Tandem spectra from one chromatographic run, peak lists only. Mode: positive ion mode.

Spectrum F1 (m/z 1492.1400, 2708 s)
706.6620 [19] 732.6006 [100] 734.5713 [8] 746.7223 [11] 758.6859 [8] 760.6008 [90] 774.6429 [17] 786.6265 [18] 943.7544 [9] 1433.1335 [7]

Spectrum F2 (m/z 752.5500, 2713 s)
363.2795 [13] 364.2528 [16] 365.2676 [21] 366.2578 [11] 390.2800 [45] 392.2786 [29] 393.2874 [37] 394.3093 [21] 611.5721 [100] 734.5795 [26]

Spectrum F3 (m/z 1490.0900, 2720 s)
704.7372 [30] 730.6975 [100] 732.7609 [36] 744.6528 [21] 746.6494 [22] 758.7120 [38] 760.7349 [82] 774.6588 [21] 786.6807 [37] 969.8513 [19]

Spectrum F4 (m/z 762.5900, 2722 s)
184.0494 [100] 185.0471 [30] 186.0729 [12] 378.2641 [12] 385.3721 [3] 497.3608 [1] 577.5826 [1] 744.6774 [2]

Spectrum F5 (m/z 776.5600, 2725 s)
184.0101 [24] 185.0016 [7] 364.2339 [18] 387.2834 [35] 390.2634 [100] 413.3013 [8] 416.2753 [8] 418.3022 [28] 635.5735 [10] 758.5986 [21]

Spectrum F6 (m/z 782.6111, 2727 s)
184.0528 [90] 496.3762 [1] 526.4281 [1] 577.5822 [1] 599.5539 [19] 627.5864 [3] 641.5782 [7] 722.6995 [2] 723.5320 [100] 724.4669 [2]

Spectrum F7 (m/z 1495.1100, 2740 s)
733.7195 [10] 734.6213 [79] 735.6356 [86] 748.6512 [12] 749.6107 [14] 760.6664 [78] 761.6427 [100] 774.8024 [12] 918.7413 [9] 944.7983 [13]

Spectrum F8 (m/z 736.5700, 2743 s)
124.9990 [2] 184.0723 [100] 185.0759 [27] 186.0766 [11]

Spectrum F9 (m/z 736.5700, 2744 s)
184.0292 [100] 185.0205 [31] 185.9983 [13] 359.2945 [1] 376.3250 [1] 378.2582 [5] 693.5695 [3] 718.5267 [3]

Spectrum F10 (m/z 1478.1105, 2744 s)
692.5909 [11] 718.6177 [100] 732.6506 [12] 734.6580 [10] 744.5931 [15] 760.6155 [78] 774.6290 [13] 786.6901 [8] 943.7209 [8] 1419.0612 [8]

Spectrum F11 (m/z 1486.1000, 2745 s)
692.5848 [73] 718.6503 [100] 719.6931 [20] 742.6736 [24] 744.7023 [21] 768.6200 [87] 771.0436 [26] 782.6793 [22] 794.7007 [37] 808.7417 [29]

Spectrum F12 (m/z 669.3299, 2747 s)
181.1559 [1] 277.3207 [8] 295.2737 [84] 311.3718 [1] 339.9784 [24] 613.4442 [12] 650.9653 [3] 652.2715 [100]

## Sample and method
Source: Homo sapiens
MS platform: LTQ Orbitrap Velos
Preparation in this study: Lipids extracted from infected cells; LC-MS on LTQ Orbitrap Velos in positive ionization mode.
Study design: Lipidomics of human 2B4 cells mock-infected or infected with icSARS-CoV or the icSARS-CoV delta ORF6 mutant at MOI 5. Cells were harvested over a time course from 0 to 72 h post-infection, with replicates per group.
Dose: MOI 5
Time: 48 h post-infection
Treatment: icSARS-CoV infection
Method: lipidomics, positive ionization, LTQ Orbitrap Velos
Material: cells
Strain: 2B4
Study: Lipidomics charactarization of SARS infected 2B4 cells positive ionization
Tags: proteomics
Accession: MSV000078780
